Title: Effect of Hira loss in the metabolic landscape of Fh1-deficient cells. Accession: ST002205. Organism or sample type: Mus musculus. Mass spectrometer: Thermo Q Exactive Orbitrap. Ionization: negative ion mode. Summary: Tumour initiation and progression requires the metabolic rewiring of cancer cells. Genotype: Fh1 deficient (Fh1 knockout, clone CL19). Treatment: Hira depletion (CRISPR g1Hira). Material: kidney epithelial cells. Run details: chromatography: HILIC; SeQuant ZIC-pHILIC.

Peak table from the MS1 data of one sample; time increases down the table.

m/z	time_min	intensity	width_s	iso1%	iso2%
360.017	11.46	2.0e5	6	-	-
402.924	11.46	1.8e5	8	-	-
325.946	11.46	1.6e5	7	-	-
313.045	11.46	1.4e5	7	-	-
420.934	11.46	1.3e5	6	-	-
222.792	11.46	9.2e4	24	-	-
408.107	11.46	8.6e4	5	-	-
219.165	11.46	8.5e4	10	-	-
398.956	11.48	7.2e5	7	8	-
268.917	11.48	2.7e5	10	-	-
341.005	11.48	2.2e5	7	-	-
247.968	11.48	1.0e5	9	-	-
493.028	11.48	8.1e4	7	-	-
309.006	11.50	4.2e5	8	-	-
380.027	11.50	1.3e5	7	-	-
380.946	11.50	1.3e5	6	-	-
201.017	11.50	8.5e4	9	-	-
416.967	11.50	8.2e4	3	-	-
194.997	11.52	3.9e5	10	-	-
628.058	11.52	3.0e5	12	-	-
151.521	11.52	2.8e5	8	-	-
684.053	11.52	2.5e5	8	-	-
393.096	11.52	1.5e5	9	-	-
789.142	11.52	1.5e5	10	-	-
421.117	11.52	1.5e5	10	-	-
96.960	11.52	1.2e5	14	-	-
211.026	11.52	1.1e5	5	-	-
517.113	11.52	9.9e4	10	-	-
192.018	11.54	7.1e5	8	-	-
125.900	11.54	2.3e5	7	-	-
421.065	11.54	1.8e5	7	-	-
120.981	11.54	1.7e5	7	-	-
288.007	11.54	1.5e5	8	-	-
817.113	11.54	1.1e5	8	-	-
710.050	11.54	1.1e5	8	-	-
632.072	11.54	8.3e4	7	-	-
315.013	11.56	7.7e5	10	9	-
232.011	11.56	2.3e5	10	-	-
344.977	11.58	1.9e5	8	-	-
178.816	11.58	1.6e5	15	-	-
461.161	11.58	1.1e5	29	-	-
124.008	11.58	8.5e4	7	-	-
93.035	11.60	1.0e6	10	-	-
613.142	11.60	5.5e5	9	20	-
130.999	11.62	8.3e4	9	-	-
125.900	11.64	1.9e5	12	-	-
318.980	11.64	9.1e4	6	-	-
260.089	11.66	7.2e5	10	11	-
233.078	11.66	6.2e5	9	-	-
343.068	11.66	2.0e5	31	-	-
329.125	11.66	1.7e5	12	-	-
132.030	11.66	1.4e5	13	-	-
154.062	11.66	9.7e4	15	-	-
176.818	11.66	9.6e4	27	-	-
80.965	11.68	3.4e5	15	-	-
175.061	11.68	9.8e4	12	-	-
381.204	11.68	9.6e4	23	-	-
216.088	11.68	9.4e4	10	-	-
181.062	11.68	9.4e4	16	-	-
215.093	11.68	9.0e4	15	-	-
245.104	11.68	8.1e4	12	-	-
311.114	11.68	8.0e4	9	-	-
100.986	11.70	2.7e5	141	-	-
270.969	11.70	1.1e5	9	-	-
640.144	11.70	8.4e4	6	-	-
83.266	11.72	4.6e5	9	-	-
306.990	11.72	2.8e5	10	-	-
355.042	11.72	2.8e5	7	-	-
198.955	11.72	1.4e5	34	-	-
411.038	11.72	1.4e5	7	-	-
377.024	11.72	9.8e4	5	-	-
310.130	11.72	8.6e4	13	-	-
78.958	11.73	2.8e5	12	-	-
326.125	11.73	1.7e5	13	-	-
667.128	11.73	1.6e5	6	-	-
232.925	11.73	1.5e5	10	-	-
173.958	11.73	1.5e5	12	-	-
78.956	11.73	1.3e5	10	-	-
296.114	11.73	1.2e5	15	-	-
174.955	11.73	1.1e5	13	-	-
347.040	11.73	1.0e5	8	-	-
94.993	11.73	1.0e5	30	-	-
544.148	11.73	1.0e5	7	-	-
266.089	11.73	9.5e4	10	-	-
585.003	11.73	8.5e4	5	-	-
189.077	11.73	8.1e4	9	-	-
264.743	11.73	8.0e4	29	-	-
121.030	11.75	9.0e5	119	-	-
116.929	11.75	5.2e5	10	-	-
254.883	11.75	4.2e5	10	-	-
80.917	11.75	3.2e5	7	-	-
246.074	11.75	2.8e5	5	-	-
154.948	11.75	2.3e5	12	-	-
195.906	11.75	2.2e5	12	-	-
272.884	11.75	1.7e5	13	-	-
201.966	11.75	1.5e5	9	-	-
107.934	11.75	1.4e5	39	-	-
154.037	11.75	1.4e5	10	-	-
245.068	11.75	1.0e5	26	-	-
90.971	11.75	9.4e4	29	-	-
